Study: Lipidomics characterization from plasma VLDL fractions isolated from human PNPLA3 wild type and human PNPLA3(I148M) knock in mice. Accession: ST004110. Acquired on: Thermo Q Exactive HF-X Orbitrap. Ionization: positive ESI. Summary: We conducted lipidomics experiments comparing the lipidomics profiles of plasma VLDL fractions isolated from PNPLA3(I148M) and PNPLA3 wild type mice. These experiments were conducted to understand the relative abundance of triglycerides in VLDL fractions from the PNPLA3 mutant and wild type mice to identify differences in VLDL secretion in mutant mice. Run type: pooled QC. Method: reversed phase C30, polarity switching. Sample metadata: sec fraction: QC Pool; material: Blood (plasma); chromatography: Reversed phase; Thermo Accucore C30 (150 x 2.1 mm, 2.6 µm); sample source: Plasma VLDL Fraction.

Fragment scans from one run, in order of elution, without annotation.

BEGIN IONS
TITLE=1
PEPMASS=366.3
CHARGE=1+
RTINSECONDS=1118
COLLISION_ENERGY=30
54.8 25
65.4 26
65.4 27
65.4 25
68.1 23
68.2 23
70.9 22
71.1 25
71.1 24
74.1 24
77.3 24
84.0 24
125.6 25
167.7 22
222.6 100
247.1 25
269.0 22
315.7 22
END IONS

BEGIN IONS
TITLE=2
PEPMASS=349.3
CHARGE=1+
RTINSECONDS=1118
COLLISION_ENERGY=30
50.4 45
55.9 40
60.4 37
68.0 41
68.1 43
71.0 37
74.1 38
92.6 48
121.0 45
133.4 44
137.6 37
189.3 36
225.2 100
263.2 38
275.0 37
295.1 47
302.7 37
333.8 41
END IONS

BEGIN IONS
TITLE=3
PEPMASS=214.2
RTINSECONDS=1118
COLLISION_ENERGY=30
50.8 70
63.4 100
65.9 71
65.9 62
68.7 69
68.8 84
71.7 81
74.8 79
75.3 69
81.4 77
103.5 64
108.0 63
111.0 71
114.3 69
127.6 67
138.3 64
138.8 70
155.8 76
END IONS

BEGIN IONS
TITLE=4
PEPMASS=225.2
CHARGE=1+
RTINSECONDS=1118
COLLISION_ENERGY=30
56.8 50
58.2 54
65.4 47
65.4 49
68.1 52
70.9 47
84.5 49
92.8 40
106.7 44
119.4 51
187.2 51
204.9 49
218.3 50
225.3 100
END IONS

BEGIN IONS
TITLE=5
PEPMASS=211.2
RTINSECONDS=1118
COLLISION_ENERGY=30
51.2 69
52.4 73
56.0 68
64.3 68
77.3 100
80.7 80
132.1 71
211.1 76
END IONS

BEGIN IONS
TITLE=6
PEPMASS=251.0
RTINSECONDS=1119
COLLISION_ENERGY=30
61.0 46
68.1 65
68.1 58
68.1 54
74.0 53
77.3 67
95.0 46
96.8 45
103.9 52
138.2 58
150.0 53
224.7 78
224.7 100
238.0 55
END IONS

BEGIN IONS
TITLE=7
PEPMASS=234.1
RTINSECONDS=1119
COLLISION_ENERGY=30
50.3 30
55.2 34
56.6 30
56.6 36
61.0 39
63.4 36
68.7 37
71.5 32
78.0 32
91.3 31
100.5 35
104.6 31
107.9 32
114.3 33
127.3 33
134.5 35
139.8 35
224.7 100
END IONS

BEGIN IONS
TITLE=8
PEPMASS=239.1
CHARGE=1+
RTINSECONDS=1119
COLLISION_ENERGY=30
54.0 17
54.1 16
55.2 15
62.6 18
63.2 17
65.5 20
65.5 16
68.2 20
71.1 22
77.4 16
80.8 24
86.9 17
137.0 18
151.0 16
174.5 18
200.7 19
221.9 100
END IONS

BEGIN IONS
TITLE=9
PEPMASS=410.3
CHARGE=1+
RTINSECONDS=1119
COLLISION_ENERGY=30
60.5 32
62.9 32
65.3 30
67.4 28
67.7 30
68.2 36
74.1 31
75.0 34
118.3 28
122.6 30
126.3 27
129.5 28
153.0 29
168.5 31
181.3 33
206.6 32
223.2 100
394.2 35
END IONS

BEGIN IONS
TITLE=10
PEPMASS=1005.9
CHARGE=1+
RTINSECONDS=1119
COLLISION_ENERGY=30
70.9 67
73.8 49
73.8 62
77.2 81
80.7 64
88.6 69
99.7 52
114.2 54
165.2 56
170.9 59
225.4 100
236.5 55
301.5 79
312.5 60
625.3 56
734.6 62
753.4 60
955.3 58
END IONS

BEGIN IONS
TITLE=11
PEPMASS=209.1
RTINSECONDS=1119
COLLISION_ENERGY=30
55.3 76
57.1 62
58.7 82
59.9 58
63.4 100
66.6 64
68.6 74
68.8 70
74.7 72
104.7 79
108.4 68
111.5 78
115.5 66
159.2 64
171.4 67
END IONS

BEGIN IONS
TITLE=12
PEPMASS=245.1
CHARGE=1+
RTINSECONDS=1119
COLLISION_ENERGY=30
58.5 13
63.1 12
65.6 13
68.3 13
74.2 11
78.0 11
84.7 12
99.7 10
109.9 12
111.7 12
115.4 12
158.8 14
169.8 11
220.8 100
END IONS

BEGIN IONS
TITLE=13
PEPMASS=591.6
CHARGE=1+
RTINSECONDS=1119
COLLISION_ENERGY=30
52.9 45
62.9 54
65.4 45
71.0 45
80.4 44
80.7 42
91.1 48
91.6 46
109.0 50
128.0 48
130.0 43
134.1 49
157.0 49
182.9 52
224.6 100
239.1 45
247.3 45
299.1 43
END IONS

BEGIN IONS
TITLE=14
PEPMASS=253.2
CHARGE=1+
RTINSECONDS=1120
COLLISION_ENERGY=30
50.8 22
54.3 19
54.8 24
57.8 19
60.5 20
61.6 19
68.1 21
68.1 23
68.2 19
68.2 20
77.2 24
102.4 20
151.2 22
182.2 21
200.8 22
220.9 60
220.9 100
234.5 23
END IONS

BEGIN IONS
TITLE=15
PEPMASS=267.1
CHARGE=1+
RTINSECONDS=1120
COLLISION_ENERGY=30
55.5 87
62.5 94
62.9 81
63.0 78
63.3 87
65.3 85
65.5 90
71.0 93
80.8 92
84.6 100
116.3 89
130.0 81
134.0 98
150.1 86
151.4 97
165.3 88
169.2 89
219.7 99
END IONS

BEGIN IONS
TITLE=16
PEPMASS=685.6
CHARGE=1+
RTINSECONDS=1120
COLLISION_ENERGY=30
59.9 27
65.4 22
66.9 22
68.1 22
68.2 21
68.2 26
73.8 23
81.0 21
130.3 25
205.2 25
213.8 22
221.7 38
221.7 100
256.7 24
301.5 46
366.8 23
626.8 25
657.0 22
END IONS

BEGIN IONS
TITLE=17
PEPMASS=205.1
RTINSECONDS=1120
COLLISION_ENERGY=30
50.2 72
62.3 64
62.8 72
62.8 70
64.9 86
65.3 100
65.3 80
68.0 76
70.8 79
105.8 90
108.7 87
116.2 73
145.6 74
END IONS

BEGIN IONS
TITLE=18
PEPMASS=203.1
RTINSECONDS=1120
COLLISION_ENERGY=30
51.7 78
52.9 78
55.0 80
56.2 90
63.0 83
63.0 85
67.3 85
78.9 90
100.8 97
167.9 81
196.5 100
END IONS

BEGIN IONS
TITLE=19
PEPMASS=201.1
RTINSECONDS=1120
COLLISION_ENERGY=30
52.6 81
54.3 72
56.2 63
62.8 75
62.8 73
62.8 93
65.3 86
65.9 72
68.0 76
68.0 85
73.4 69
73.9 80
77.2 100
80.6 75
97.0 89
102.0 83
147.5 71
154.1 74
END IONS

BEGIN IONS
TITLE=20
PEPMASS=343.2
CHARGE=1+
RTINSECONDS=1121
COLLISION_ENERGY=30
59.2 30
60.0 30
61.4 29
65.0 32
65.0 31
67.6 43
67.7 31
70.5 40
70.5 34
76.7 40
105.5 34
149.4 32
204.9 34
227.7 39
299.9 37
301.5 65
301.5 100
336.5 34
END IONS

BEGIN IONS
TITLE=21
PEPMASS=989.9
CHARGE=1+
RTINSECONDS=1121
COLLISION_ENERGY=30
70.3 65
73.5 52
97.5 44
112.2 44
120.5 53
131.4 49
239.8 53
301.5 100
301.5 59
361.7 49
696.6 59
750.7 59
END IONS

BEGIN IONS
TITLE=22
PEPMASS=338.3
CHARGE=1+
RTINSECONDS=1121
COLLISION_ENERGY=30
57.6 27
62.6 27
64.8 27
65.1 29
65.1 28
67.8 34
70.7 39
71.0 25
73.7 27
76.7 33
81.5 30
92.3 30
107.8 27
148.5 28
154.2 30
221.5 100
221.6 87
301.5 61
END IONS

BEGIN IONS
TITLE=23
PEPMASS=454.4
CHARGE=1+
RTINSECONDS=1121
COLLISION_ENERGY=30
54.5 21
58.7 21
63.2 20
65.7 25
65.8 20
67.6 20
68.4 21
71.5 20
73.1 20
77.7 20
128.4 20
173.6 22
221.5 100
294.3 20
301.5 42
330.8 20
335.6 20
401.3 21
END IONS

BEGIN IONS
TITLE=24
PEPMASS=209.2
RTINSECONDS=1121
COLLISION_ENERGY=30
54.8 86
56.5 72
58.3 69
62.9 100
65.5 71
71.0 73
71.1 78
74.0 76
74.5 75
77.4 68
77.4 68
82.1 65
85.5 72
96.4 74
99.7 69
119.2 68
131.1 80
176.6 81
END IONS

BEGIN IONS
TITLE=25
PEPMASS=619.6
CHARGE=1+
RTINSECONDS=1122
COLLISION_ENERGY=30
68.8 20
68.8 23
71.5 20
141.2 20
198.8 19
210.0 20
216.3 19
220.7 62
220.7 100
248.1 21
256.0 19
259.2 20
287.6 21
301.5 41
336.9 21
506.6 25
517.0 20
577.2 21
END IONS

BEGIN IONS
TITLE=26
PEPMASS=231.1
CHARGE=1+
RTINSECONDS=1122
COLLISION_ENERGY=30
51.6 69
54.5 68
60.6 70
63.0 78
63.0 100
65.6 82
68.2 83
68.3 77
68.4 84
68.4 81
84.7 79
110.4 74
190.1 82
190.5 68
199.0 67
199.2 71
216.6 70
219.4 74
END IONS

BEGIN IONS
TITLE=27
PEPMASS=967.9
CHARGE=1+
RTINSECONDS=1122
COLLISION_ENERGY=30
68.3 16
68.3 14
77.4 15
99.5 16
102.5 14
140.5 16
166.6 14
209.2 13
221.1 100
269.2 14
299.7 14
301.5 37
340.0 16
404.5 14
426.5 15
457.7 14
685.6 19
783.3 15
END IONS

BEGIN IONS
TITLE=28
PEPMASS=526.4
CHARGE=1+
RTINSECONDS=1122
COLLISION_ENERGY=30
51.3 25
68.2 26
68.3 25
68.3 28
68.7 23
77.5 26
77.5 22
81.0 22
84.7 25
108.0 23
204.4 25
210.0 27
220.9 76
220.9 100
301.5 44
302.7 28
357.3 25
433.1 25
END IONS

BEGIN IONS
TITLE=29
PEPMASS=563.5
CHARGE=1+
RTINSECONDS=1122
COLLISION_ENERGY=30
54.8 20
57.7 20
67.1 23
68.3 21
92.2 20
102.1 21
142.3 22
149.0 23
208.5 21
221.4 24
233.7 21
238.5 21
250.4 21
301.5 100
429.7 23
491.4 22
524.2 22
544.6 23
END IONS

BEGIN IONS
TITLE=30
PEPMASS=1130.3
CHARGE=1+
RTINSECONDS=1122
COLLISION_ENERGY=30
82.1 29
112.3 27
122.5 27
127.4 26
155.1 31
183.2 29
214.7 30
301.5 36
301.5 100
338.1 36
607.4 38
END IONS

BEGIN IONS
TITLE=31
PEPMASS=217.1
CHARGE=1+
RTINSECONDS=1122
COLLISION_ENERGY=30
51.5 65
51.8 72
53.4 77
58.3 73
65.5 81
65.5 71
68.2 92
74.1 100
94.0 71
97.5 85
109.0 78
118.3 91
139.8 78
END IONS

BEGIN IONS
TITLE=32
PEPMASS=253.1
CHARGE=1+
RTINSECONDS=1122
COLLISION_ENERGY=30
60.5 46
60.5 52
65.4 44
65.5 46
68.1 44
68.1 48
74.0 50
102.1 45
135.9 44
141.7 45
143.1 45
150.0 51
154.0 43
182.4 52
183.7 44
212.7 46
224.9 100
224.9 67
END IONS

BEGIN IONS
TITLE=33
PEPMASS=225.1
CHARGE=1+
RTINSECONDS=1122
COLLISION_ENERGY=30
52.5 26
53.3 27
54.3 27
57.6 28
59.9 26
62.8 35
65.6 24
69.8 27
79.4 25
141.2 30
223.3 100
END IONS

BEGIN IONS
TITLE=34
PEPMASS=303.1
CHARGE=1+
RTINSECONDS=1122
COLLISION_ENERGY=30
51.2 41
55.1 40
58.2 38
60.8 40
65.3 46
65.4 50
77.1 43
77.1 54
84.4 51
89.5 44
113.1 45
128.8 43
154.9 40
167.2 43
168.3 47
175.0 46
225.6 100
264.9 51
END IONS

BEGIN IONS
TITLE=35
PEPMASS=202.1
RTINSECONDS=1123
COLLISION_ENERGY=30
58.1 74
58.7 65
60.8 73
63.3 88
68.5 71
68.8 80
71.5 76
77.1 87
81.5 89
83.6 80
100.3 100
106.5 84
114.2 95
171.4 74
177.2 78
190.9 78
END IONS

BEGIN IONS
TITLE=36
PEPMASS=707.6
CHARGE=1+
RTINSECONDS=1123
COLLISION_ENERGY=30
62.9 47
64.9 45
65.3 46
65.4 55
68.1 56
68.5 55
71.0 51
71.0 47
74.1 45
116.7 47
170.9 44
218.9 48
222.9 84
222.9 100
301.5 48
318.0 48
474.7 49
690.1 48
END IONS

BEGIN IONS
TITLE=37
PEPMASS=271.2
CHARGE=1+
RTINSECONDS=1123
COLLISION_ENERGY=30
52.1 28
59.0 33
60.1 28
62.9 31
64.5 27
65.4 27
73.0 31
75.8 38
80.7 39
100.2 33
104.6 28
144.1 31
171.8 30
221.9 73
222.0 100
END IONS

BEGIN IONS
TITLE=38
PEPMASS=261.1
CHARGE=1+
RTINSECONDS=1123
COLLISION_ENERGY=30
57.1 34
58.4 31
59.8 33
61.1 34
65.2 34
66.1 32
71.6 33
74.9 35
78.0 32
82.8 35
135.3 31
152.2 34
162.4 35
174.6 34
176.9 31
185.0 34
224.0 100
240.2 32
END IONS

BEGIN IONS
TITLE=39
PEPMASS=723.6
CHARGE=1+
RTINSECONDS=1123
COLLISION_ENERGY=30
55.4 25
58.0 24
65.5 22
71.2 22
71.2 23
73.9 23
96.0 21
112.0 21
112.0 23
136.9 22
266.2 21
300.1 23
301.5 100
314.7 22
330.6 27
340.1 23
389.3 26
450.9 23
END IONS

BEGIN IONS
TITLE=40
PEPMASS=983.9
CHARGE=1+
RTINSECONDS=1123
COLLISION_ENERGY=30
80.8 61
93.6 63
95.5 53
96.5 50
99.2 53
100.7 47
107.2 56
121.3 54
122.8 45
154.3 49
225.3 65
225.3 100
257.8 58
329.4 51
437.1 59
485.9 54
623.0 55
909.4 63
END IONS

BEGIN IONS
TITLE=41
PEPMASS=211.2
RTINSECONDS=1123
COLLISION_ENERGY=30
53.8 73
56.1 75
62.9 89
62.9 100
65.5 93
67.6 71
67.7 73
77.4 94
95.0 74
106.7 70
124.5 75
129.7 76
134.0 71
161.4 77
165.5 75
185.8 75
196.5 76
209.3 87
END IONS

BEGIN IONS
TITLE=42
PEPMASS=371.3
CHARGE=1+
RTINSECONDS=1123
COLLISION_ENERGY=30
51.0 41
62.8 41
62.8 39
65.4 39
68.1 44
71.0 48
73.9 40
74.0 42
77.3 40
80.8 46
100.4 55
133.3 38
136.9 44
140.4 48
147.0 39
185.9 42
223.1 100
301.5 44
END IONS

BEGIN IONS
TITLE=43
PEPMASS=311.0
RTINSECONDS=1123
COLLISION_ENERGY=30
61.0 28
63.5 30
68.8 37
68.8 29
81.7 38
108.5 28
111.5 30
168.6 33
185.6 28
190.1 29
223.1 64
223.1 100
260.9 34
297.7 34
303.1 32
END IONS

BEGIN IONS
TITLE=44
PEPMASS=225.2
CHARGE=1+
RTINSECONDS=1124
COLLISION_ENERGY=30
52.6 19
55.8 23
58.8 18
62.9 22
65.6 20
68.0 19
68.2 23
68.2 22
68.2 22
69.0 22
76.3 22
77.6 23
96.6 23
110.0 25
134.7 22
218.8 22
222.4 100
END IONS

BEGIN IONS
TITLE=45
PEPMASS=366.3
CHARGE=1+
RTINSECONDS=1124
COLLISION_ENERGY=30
52.0 31
65.5 33
65.5 32
68.1 37
68.2 33
75.5 35
77.3 40
84.6 31
92.7 35
117.4 36
207.7 34
222.6 50
222.6 100
226.5 34
293.3 37
301.5 57
302.2 39
351.3 31
END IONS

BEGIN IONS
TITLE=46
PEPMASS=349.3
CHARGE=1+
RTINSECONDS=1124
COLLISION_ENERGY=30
62.8 62
65.3 52
68.0 58
68.1 60
70.9 50
74.0 64
77.2 53
84.4 71
91.2 55
107.4 52
129.5 49
225.2 100
279.7 49
301.5 57
323.7 61
323.8 63
340.0 59
344.8 50
END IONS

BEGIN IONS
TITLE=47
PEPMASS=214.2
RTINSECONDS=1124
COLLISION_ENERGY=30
53.1 74
63.4 78
66.0 94
68.7 76
68.7 76
71.7 77
74.7 79
78.0 100
84.3 77
89.0 79
101.9 83
103.1 96
106.6 81
146.0 69
196.1 78
201.5 75
210.7 77
END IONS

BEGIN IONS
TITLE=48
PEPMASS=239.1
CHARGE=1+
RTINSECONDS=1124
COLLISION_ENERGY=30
50.4 53
51.8 40
54.2 47
55.9 43
56.7 46
62.9 43
68.1 47
77.4 41
84.4 46
92.3 43
97.4 43
102.1 58
113.1 52
117.8 50
210.3 46
225.3 100
END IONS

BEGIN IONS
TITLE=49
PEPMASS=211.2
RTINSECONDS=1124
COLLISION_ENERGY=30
53.4 80
58.2 67
62.9 74
63.2 69
68.2 87
71.1 71
74.0 66
77.4 95
77.4 86
81.7 100
84.5 80
95.4 66
102.1 76
116.4 67
118.6 67
127.8 68
135.4 74
157.0 83
END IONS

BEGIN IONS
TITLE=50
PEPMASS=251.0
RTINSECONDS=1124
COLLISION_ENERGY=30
52.0 77
59.2 83
62.8 73
62.8 95
65.2 75
65.4 87
65.4 76
68.1 100
80.7 87
88.4 83
90.0 76
91.1 86
99.3 80
137.6 85
148.1 77
148.4 86
214.8 79
226.2 76
END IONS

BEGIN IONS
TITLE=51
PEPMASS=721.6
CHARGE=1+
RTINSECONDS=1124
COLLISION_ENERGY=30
54.7 38
58.7 37
60.9 43
86.6 37
98.0 37
98.1 38
142.2 36
203.1 40
212.4 41
242.4 36
275.4 38
301.5 100
301.5 37
320.2 39
326.4 39
329.4 35
408.2 41
625.1 38
END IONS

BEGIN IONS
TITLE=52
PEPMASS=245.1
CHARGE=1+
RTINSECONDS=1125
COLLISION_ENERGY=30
52.3 25
65.4 29
65.5 25
68.2 33
68.2 36
68.2 30
69.8 25
70.0 25
71.6 27
80.8 29
91.5 30
92.8 29
94.7 25
103.6 31
157.6 31
206.5 29
213.5 27
223.2 100
END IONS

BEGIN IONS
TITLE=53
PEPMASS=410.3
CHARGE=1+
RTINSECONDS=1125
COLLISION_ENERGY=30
51.0 23
55.2 23
56.1 22
58.2 24
62.9 27
68.1 30
70.9 27
74.2 29
77.3 29
84.7 22
94.5 23
101.3 23
174.5 26
179.3 24
183.9 24
214.7 26
287.1 25
301.5 100
END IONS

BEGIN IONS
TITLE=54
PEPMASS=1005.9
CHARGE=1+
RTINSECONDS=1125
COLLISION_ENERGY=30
77.2 41
77.2 56
77.2 43
84.6 45
118.8 42
142.2 55
150.1 47
224.3 100
295.1 48
505.1 55
794.7 52
835.2 48
955.2 49
END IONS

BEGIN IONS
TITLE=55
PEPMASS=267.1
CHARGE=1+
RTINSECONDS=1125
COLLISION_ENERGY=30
50.5 39
62.9 44
62.9 37
63.0 38
65.4 42
65.5 43
68.1 53
69.2 36
71.5 36
77.2 39
77.3 44
80.8 39
103.4 37
155.0 40
203.2 48
224.6 49
224.6 100
226.6 37
END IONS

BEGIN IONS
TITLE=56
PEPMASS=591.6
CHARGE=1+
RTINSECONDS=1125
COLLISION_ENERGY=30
51.6 36
62.7 40
62.8 36
65.4 33
68.0 36
74.0 40
83.4 34
84.4 35
115.0 37
134.6 33
209.3 35
224.2 100
272.9 37
316.5 33
318.9 34
386.6 44
435.7 36
470.9 34
END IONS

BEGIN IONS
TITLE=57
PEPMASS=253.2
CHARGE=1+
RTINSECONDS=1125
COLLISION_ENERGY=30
57.0 48
59.7 44
62.7 46
62.8 46
68.1 55
73.8 49
74.0 45
84.4 40
87.9 41
88.2 53
151.1 43
162.4 43
166.4 42
175.7 51
219.0 48
220.3 43
225.4 100
END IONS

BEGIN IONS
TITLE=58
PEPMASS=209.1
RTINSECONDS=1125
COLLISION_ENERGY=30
58.4 63
60.2 63
63.3 100
63.4 81
63.4 78
63.5 68
64.2 65
65.9 68
68.6 73
71.5 66
74.6 68
77.9 73
82.8 70
95.4 65
129.0 68
158.3 73
177.1 63
182.3 78
END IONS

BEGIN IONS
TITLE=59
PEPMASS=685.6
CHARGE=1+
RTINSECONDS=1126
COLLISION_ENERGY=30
62.9 63
62.9 70
65.4 63
65.4 65
65.5 65
115.2 83
135.1 69
172.3 63
195.5 72
199.7 72
225.6 100
273.3 63
274.9 66
340.9 65
367.3 69
452.8 66
476.7 74
498.3 72
END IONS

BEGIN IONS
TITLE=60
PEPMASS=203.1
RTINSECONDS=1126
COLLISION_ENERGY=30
59.8 73
60.5 82
60.6 82
61.1 66
64.0 61
65.4 70
65.4 100
65.5 63
65.5 75
65.6 68
68.3 79
71.0 76
80.9 77
113.3 85
123.2 93
168.8 84
END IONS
